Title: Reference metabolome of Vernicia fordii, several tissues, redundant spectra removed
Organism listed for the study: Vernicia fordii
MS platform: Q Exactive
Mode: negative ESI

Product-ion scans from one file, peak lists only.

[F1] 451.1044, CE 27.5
m/z (Th),INTENSITY
59.0127,59
109.0288,65
125.0237,77
137.0239,70
161.0240,58
189.0190,77
217.0144,58
289.0726,71
341.0674,100
451.1072,72

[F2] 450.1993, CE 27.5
m/z (Th),INTENSITY
59.0127,13
61.9872,100
71.0127,5
123.0080,4
125.0238,7
151.0032,7
169.0138,10
226.1532,5
270.0497,8
390.2195,4

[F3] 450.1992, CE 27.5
m/z (Th),INTENSITY
59.0127,11
61.9872,100
71.0128,4
125.0238,6
151.0032,4
169.0139,7
225.1501,4
226.1532,5
270.0497,5
390.2199,3

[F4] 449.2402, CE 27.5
m/z (Th),INTENSITY
59.0126,100
71.0127,23
89.0234,21
101.0234,19
113.0236,11
119.0342,8
151.0031,8
161.0452,9
287.0568,11
359.2083,73

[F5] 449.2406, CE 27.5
m/z (Th),INTENSITY
59.0126,100
71.0127,11
89.0234,13
101.0235,8
135.0445,6
151.0032,9
287.0568,5
302.0349,7
359.2084,20
389.2190,9

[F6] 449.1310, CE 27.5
m/z (Th),INTENSITY
59.0126,10
71.0127,5
123.0082,13
125.0237,20
151.0028,8
168.0059,4
169.0137,23
211.0243,7
271.0471,9
449.1308,100

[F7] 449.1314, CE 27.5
m/z (Th),INTENSITY
59.0127,8
71.0126,4
89.0235,4
123.0079,9
125.0237,17
151.0032,8
169.0138,25
211.0240,6
271.0459,8
449.1310,100

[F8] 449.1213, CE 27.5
m/z (Th),INTENSITY
59.0127,5
61.9872,100
71.0128,3

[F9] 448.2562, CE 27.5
m/z (Th),INTENSITY
59.0126,11
61.9872,100
301.0323,3

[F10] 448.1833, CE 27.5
m/z (Th),INTENSITY
59.0127,11
61.9872,100

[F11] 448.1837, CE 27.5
m/z (Th),INTENSITY
59.0127,15
61.9872,100
125.0237,5
259.0617,4
269.0462,4
287.0570,3

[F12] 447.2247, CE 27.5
m/z (Th),INTENSITY
59.0126,100
71.0127,24
89.0234,35
101.0235,12
125.0236,17
151.0030,13
255.0303,17
271.0253,34
300.0281,61
301.0355,52

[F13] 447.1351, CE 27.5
m/z (Th),INTENSITY
59.0127,2
78.9579,39
96.9687,3
149.0004,19
158.9248,2
179.0110,3
205.1601,2
300.0286,1
431.1037,2
447.1353,100

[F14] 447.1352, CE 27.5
m/z (Th),INTENSITY
59.0126,6
78.9579,39
96.9687,3
149.0003,19
152.9951,3
271.0249,3
300.0281,4
301.0352,4
431.1042,3
447.1357,100

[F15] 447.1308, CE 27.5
m/z (Th),INTENSITY
59.0126,8
71.0127,7
107.0129,8
123.0080,16
125.0237,42
133.0652,30
151.0032,14
169.0138,56
313.0572,12
447.1320,100

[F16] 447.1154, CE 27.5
m/z (Th),INTENSITY
71.0128,6
85.0285,3
108.0208,37
109.0290,12
152.0110,83
153.0172,5
163.0398,3
169.0135,3
271.0470,6
447.1154,100

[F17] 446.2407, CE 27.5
m/z (Th),INTENSITY
59.0127,10
61.9872,100
78.9580,9
149.0002,4
271.0253,6
300.0283,8
301.0367,7

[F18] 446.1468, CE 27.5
m/z (Th),INTENSITY
59.0127,50
71.0127,43
73.0284,12
85.0284,20
101.0235,27
113.0236,20
125.0236,6
161.0451,100
188.0563,9
300.0277,7

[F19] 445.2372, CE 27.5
m/z (Th),INTENSITY
59.0126,19
71.0127,5
78.9580,4
89.0232,3
110.9844,4
185.0214,3
277.2178,100
278.2213,10
445.2401,8

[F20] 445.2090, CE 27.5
m/z (Th),INTENSITY
59.0127,100
71.0127,10
89.0234,18
101.0235,6
113.0237,5
119.0342,6
179.0559,5

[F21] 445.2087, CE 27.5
m/z (Th),INTENSITY
59.0126,100
71.0127,18
89.0234,26
101.0235,6
113.0235,7
119.0341,12
161.0454,7
179.0557,25

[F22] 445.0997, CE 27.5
m/z (Th),INTENSITY
59.0126,8
71.0127,7
73.0283,6
107.0129,7
123.0081,14
125.0236,23
151.0031,9
169.0137,34
313.0569,7
445.0994,100

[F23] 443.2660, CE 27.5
m/z (Th),INTENSITY
59.0126,100
291.1974,28
309.2079,32

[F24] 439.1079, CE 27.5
m/z (Th),INTENSITY
96.9591,100
125.0237,4
439.1082,23

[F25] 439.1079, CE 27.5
m/z (Th),INTENSITY
79.9563,7
96.9591,100
439.1075,58

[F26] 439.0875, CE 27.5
m/z (Th),INTENSITY
78.9579,59
96.9594,19
96.9686,100

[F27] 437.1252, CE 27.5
m/z (Th),INTENSITY
57.0334,15
59.0127,19
109.0286,19
125.0237,100
137.0238,62
145.0289,25
151.0396,17
169.0141,13
271.0621,44
289.0725,58

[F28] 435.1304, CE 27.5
m/z (Th),INTENSITY
59.0127,8
61.9872,23
71.0126,5
123.0080,15
125.0237,15
151.0032,10
168.0061,5
169.0138,20
211.0246,5
435.1305,100

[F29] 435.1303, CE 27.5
m/z (Th),INTENSITY
59.0126,9
61.9872,26
71.0127,5
107.0131,5
123.0081,17
125.0237,15
151.0033,9
168.0061,5
169.0139,19
435.1305,100

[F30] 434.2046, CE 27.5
m/z (Th),INTENSITY
59.0126,7
61.9872,100
